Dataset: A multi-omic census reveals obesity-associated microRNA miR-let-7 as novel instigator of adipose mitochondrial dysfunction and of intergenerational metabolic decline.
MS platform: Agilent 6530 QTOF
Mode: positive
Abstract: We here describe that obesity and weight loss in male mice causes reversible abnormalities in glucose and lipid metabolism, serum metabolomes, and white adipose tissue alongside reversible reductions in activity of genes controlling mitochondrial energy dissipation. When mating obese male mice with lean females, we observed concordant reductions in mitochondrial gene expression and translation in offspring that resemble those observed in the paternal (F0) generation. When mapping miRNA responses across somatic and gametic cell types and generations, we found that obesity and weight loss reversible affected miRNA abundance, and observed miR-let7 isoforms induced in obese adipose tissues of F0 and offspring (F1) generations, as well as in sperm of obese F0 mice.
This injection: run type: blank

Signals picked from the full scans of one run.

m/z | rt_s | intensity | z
694.137 | 117 | 8.8e2 | -
151.090 | 117 | 7.6e2 | -
132.101 | 118 | 2.3e3 | -
195.993 | 118 | 1.8e3 | -
159.970 | 118 | 1.4e3 | -
156.050 | 118 | 1.3e3 | -
130.965 | 118 | 1.1e3 | -
139.965 | 118 | 2.3e3 | -
142.053 | 119 | 1.4e3 | -
143.995 | 119 | 9.7e2 | -
146.069 | 119 | 1.1e3 | -
236.939 | 119 | 9.6e2 | -
298.187 | 120 | 9.5e2 | -
82.023 | 120 | 1.2e3 | -
144.036 | 120 | 1.6e3 | -
186.978 | 120 | 8.3e2 | -
142.088 | 120 | 8.2e2 | -
143.959 | 121 | 1.3e3 | -
60.048 | 121 | 1.3e3 | -
199.987 | 121 | 8.4e2 | -
145.036 | 121 | 1.5e3 | -
217.106 | 121 | 9.9e2 | -
223.070 | 121 | 2.2e3 | -
271.914 | 121 | 7.6e2 | -
200.996 | 122 | 8.0e2 | -
186.072 | 122 | 1.7e3 | -
159.967 | 122 | 1.4e3 | -
156.047 | 122 | 1.4e3 | -
193.932 | 122 | 8.8e2 | -
694.146 | 122 | 7.7e2 | -
184.057 | 123 | 3.1e3 | -
151.096 | 123 | 8.3e2 | -
136.053 | 123 | 2.3e3 | -
142.961 | 123 | 2.2e3 | -
263.075 | 123 | 2.1e3 | -
157.020 | 123 | 1.5e3 | -
116.071 | 123 | 1.1e3 | -
413.265 | 123 | 1.1e3 | -
165.008 | 123 | 9.7e2 | -
319.051 | 124 | 2.0e3 | -
